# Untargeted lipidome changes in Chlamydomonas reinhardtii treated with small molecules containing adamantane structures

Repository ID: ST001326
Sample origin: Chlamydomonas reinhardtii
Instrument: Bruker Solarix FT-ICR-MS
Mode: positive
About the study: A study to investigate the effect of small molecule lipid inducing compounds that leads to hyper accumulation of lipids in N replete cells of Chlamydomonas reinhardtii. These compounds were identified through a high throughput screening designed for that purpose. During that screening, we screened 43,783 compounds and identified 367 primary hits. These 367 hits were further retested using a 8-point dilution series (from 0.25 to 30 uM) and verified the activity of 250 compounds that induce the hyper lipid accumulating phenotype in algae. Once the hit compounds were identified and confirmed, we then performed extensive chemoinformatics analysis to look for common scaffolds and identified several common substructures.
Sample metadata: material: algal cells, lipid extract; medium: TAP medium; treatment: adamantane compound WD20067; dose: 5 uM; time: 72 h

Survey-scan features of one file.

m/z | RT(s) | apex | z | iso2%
736.188 | 1707 | 2.2e6 | - | -
736.733 | 1708 | 6.3e6 | - | -
1753.377 | 1708 | 4.8e6 | - | -
646.152 | 1708 | 2.6e6 | - | -
1100.925 | 1708 | 2.4e6 | - | -
645.687 | 1708 | 2.0e6 | - | -
1032.573 | 1709 | 1.0e7 | 1 | 24
516.399 | 1709 | 7.2e6 | 2 | -
516.425 | 1709 | 5.5e6 | 2 | -
516.442 | 1709 | 4.6e6 | 2 | -
344.291 | 1709 | 2.1e6 | 3 | -
516.373 | 1709 | 2.1e6 | 2 | -
503.394 | 1709 | 7.3e6 | 2 | -
503.419 | 1709 | 5.7e6 | 2 | -
796.611 | 1709 | 3.5e6 | - | -
153.981 | 1709 | 2.8e6 | - | -
1074.806 | 1709 | 2.6e6 | 1 | -
1100.879 | 1709 | 2.4e6 | - | -
1006.574 | 1710 | 1.1e7 | 1 | 25
1751.364 | 1710 | 6.5e6 | 1 | -
245.853 | 1710 | 6.2e6 | - | -
1074.911 | 1710 | 3.5e6 | 1 | -
190.649 | 1710 | 2.6e6 | - | -
335.620 | 1710 | 2.4e6 | 3 | -
503.369 | 1710 | 2.3e6 | 2 | -
1754.381 | 1710 | 2.2e6 | - | -
1101.929 | 1710 | 2.1e6 | 1 | -
184.166 | 1711 | 9.1e6 | - | -
1725.365 | 1711 | 7.3e6 | 1 | 73
184.397 | 1711 | 7.2e6 | - | -
503.436 | 1711 | 5.1e6 | 2 | -
762.356 | 1711 | 3.6e6 | - | -
184.166 | 1712 | 8.7e6 | - | -
1446.123 | 1712 | 8.2e6 | 1 | -
762.398 | 1713 | 4.3e6 | - | -
879.720 | 1713 | 3.5e6 | 1 | -
381.317 | 1713 | 2.5e6 | - | -
184.168 | 1713 | 2.5e6 | - | -
764.553 | 1713 | 1.1e7 | - | -
878.760 | 1713 | 9.2e6 | 1 | 23
